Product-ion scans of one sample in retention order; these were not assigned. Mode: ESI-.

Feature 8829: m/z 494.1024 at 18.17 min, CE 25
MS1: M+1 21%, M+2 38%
# below 10%
148.0593,173.9283,220.8502
# above 10% of base peak
221.9009,222.8483,456.1291,458.1262,494.1031

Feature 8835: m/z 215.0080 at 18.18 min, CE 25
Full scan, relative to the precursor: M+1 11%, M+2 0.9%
# below 10%
214.9585
# above 10% of base peak
215.0079

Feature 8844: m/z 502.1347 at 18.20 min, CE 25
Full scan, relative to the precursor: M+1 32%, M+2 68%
# below 10%
87.3178,98.2727,139.2742,185.6163,267.3945
# above 10% of base peak
220.8512,456.1289

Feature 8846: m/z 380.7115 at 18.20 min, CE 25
# above 10% of base peak
126.9032,380.7114

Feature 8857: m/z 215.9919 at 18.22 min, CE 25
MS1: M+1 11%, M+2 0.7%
# below 10%
125.8715,144.0073,157.8613,172.0020
# above 10% of base peak
215.9920

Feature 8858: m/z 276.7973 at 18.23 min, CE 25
# below 10%
92.9262,227.9476
# above 10% of base peak
126.9032,276.7973

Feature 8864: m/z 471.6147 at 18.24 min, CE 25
# below 10%
86.9178,126.9034,159.0650,198.9199,215.0897,233.1011,247.2022,252.1228,298.7478,351.7936
# above 10% of base peak
97.0640,255.2313,344.7109

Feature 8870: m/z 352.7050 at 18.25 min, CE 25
# below 10%
146.9368,190.9276,268.2438,308.1855
# above 10% of base peak
126.9031,352.7051

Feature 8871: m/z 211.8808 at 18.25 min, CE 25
# above 10% of base peak
126.9031,211.8806

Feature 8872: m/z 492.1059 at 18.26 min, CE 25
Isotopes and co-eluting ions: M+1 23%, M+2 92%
# below 10%
147.1380,405.2692
# above 10% of base peak
220.8515,456.1290,492.1063

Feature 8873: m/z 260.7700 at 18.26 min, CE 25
# below 10%
125.0952,229.8610
# above 10% of base peak
126.9032,187.0951,260.7700

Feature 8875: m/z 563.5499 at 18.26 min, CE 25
# above 10% of base peak
89.9002,117.8898,292.7523,563.5541

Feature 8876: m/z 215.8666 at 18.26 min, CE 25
# above 10% of base peak
125.8715,144.0071,157.8612

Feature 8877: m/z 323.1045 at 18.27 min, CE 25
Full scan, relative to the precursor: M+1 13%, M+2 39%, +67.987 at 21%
# below 10%
102.9551,138.9609,168.0319,186.8590,186.9266,291.7685,323.1028
# above 10% of base peak
265.1460

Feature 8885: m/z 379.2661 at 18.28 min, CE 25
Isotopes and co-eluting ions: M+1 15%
# above 10% of base peak
89.9944,96.0395,126.9040,154.9241,174.9539,184.8616,228.9186,252.7765,265.1720

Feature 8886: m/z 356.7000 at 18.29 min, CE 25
# below 10%
93.9576,208.8382,310.9019
# above 10% of base peak
126.9031,356.7000

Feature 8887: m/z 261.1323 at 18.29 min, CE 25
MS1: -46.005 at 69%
# below 10%
83.0484,142.8964,159.0632,222.8404,228.2244
# above 10% of base peak
125.0956,126.9032,187.0956,261.1324

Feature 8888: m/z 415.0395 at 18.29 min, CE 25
# below 10%
170.9411,221.8432,267.7372,306.1929,390.8152
# above 10% of base peak
126.9032,265.1459,415.0388

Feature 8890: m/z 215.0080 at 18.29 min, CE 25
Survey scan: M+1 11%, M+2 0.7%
# below 10%
215.0469,215.0569
# above 10% of base peak
215.0078

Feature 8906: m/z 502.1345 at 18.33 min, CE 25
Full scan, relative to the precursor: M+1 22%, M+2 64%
# below 10%
88.1181,325.9598,428.8781
# above 10% of base peak
220.8511,456.1290

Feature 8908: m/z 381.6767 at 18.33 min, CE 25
# below 10%
110.9367,148.9550,152.8843,225.0789,229.8070,236.1791,265.1450
# above 10% of base peak
126.9033,254.7727

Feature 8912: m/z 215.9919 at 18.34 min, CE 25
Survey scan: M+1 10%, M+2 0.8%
# below 10%
125.8713,144.0069,157.8612
# above 10% of base peak
215.9915

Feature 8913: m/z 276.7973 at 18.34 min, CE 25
# below 10%
92.9262,227.9335
# above 10% of base peak
126.9031,276.7972

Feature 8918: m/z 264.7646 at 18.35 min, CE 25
# below 10%
110.1042,144.8830
# above 10% of base peak
96.9582,126.9031,264.7648

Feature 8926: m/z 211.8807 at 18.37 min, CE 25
# above 10% of base peak
126.9031,211.8807

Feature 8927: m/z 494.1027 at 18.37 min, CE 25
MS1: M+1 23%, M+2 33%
# below 10%
220.8519,289.8890,333.6803,484.4978
# above 10% of base peak
222.8481,456.1281,458.1267,494.1023

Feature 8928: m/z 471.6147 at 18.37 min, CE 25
# below 10%
97.0642,126.9036,159.0651,233.1012,255.2318,344.6612,344.7594
# above 10% of base peak
344.7110

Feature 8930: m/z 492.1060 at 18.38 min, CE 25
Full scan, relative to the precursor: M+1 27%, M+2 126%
# below 10%
110.9304,140.0985,196.1048,213.1334,288.9649,454.1349
# above 10% of base peak
220.8515,456.1295,492.1066

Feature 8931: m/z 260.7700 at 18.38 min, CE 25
# below 10%
110.9323
# above 10% of base peak
125.0957,126.9031,187.0961,260.7698

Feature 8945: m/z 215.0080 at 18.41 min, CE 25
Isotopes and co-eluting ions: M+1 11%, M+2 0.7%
# below 10%
214.9590,215.0563
# above 10% of base peak
215.0079

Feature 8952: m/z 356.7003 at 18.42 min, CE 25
# below 10%
75.8840,75.9259,95.0222,110.9233,179.1871,229.9974,310.9029,313.9285
# above 10% of base peak
126.9031,356.7001

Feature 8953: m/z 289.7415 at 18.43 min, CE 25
# below 10%
177.9111,221.9015,230.0367,289.7405
# above 10% of base peak
162.8371

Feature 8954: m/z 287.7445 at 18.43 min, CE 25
# below 10%
287.7444
# above 10% of base peak
160.8403

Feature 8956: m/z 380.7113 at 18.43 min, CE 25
# above 10% of base peak
126.9031,380.7115

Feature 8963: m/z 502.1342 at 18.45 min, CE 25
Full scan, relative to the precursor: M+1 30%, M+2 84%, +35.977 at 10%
# below 10%
75.8654,126.2049,142.6937,144.8770,167.2473
# above 10% of base peak
220.8513,456.1290

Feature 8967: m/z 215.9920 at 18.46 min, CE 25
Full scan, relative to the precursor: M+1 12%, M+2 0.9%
# below 10%
125.8714,144.0072,157.8612
# above 10% of base peak
215.9920

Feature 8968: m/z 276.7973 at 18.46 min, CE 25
# below 10%
92.9261
# above 10% of base peak
126.9031,276.7972

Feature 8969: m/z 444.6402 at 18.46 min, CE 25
# below 10%
78.6618,83.3901,91.1698,160.8395,255.4762,419.5311
# above 10% of base peak
126.9031,444.6401

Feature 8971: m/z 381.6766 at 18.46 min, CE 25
# below 10%
89.8716,110.9306,149.0376,176.2181,197.2039,254.7425,381.6777
# above 10% of base peak
126.9031,254.7729

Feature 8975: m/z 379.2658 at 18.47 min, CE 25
# above 10% of base peak
126.9035,143.0778,167.0940,174.9541,184.8612,227.8103,230.1385,252.7755

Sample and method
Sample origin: Mus musculus
Acquired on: Thermo Q Exactive Plus Orbitrap
Study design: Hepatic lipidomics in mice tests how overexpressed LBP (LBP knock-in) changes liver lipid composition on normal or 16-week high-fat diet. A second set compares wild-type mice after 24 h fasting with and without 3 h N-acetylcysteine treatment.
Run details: method: negative mode, reversed phase C18; time: 16 weeks; material: liver; treatment: normal diet; genotype: wild type
Title: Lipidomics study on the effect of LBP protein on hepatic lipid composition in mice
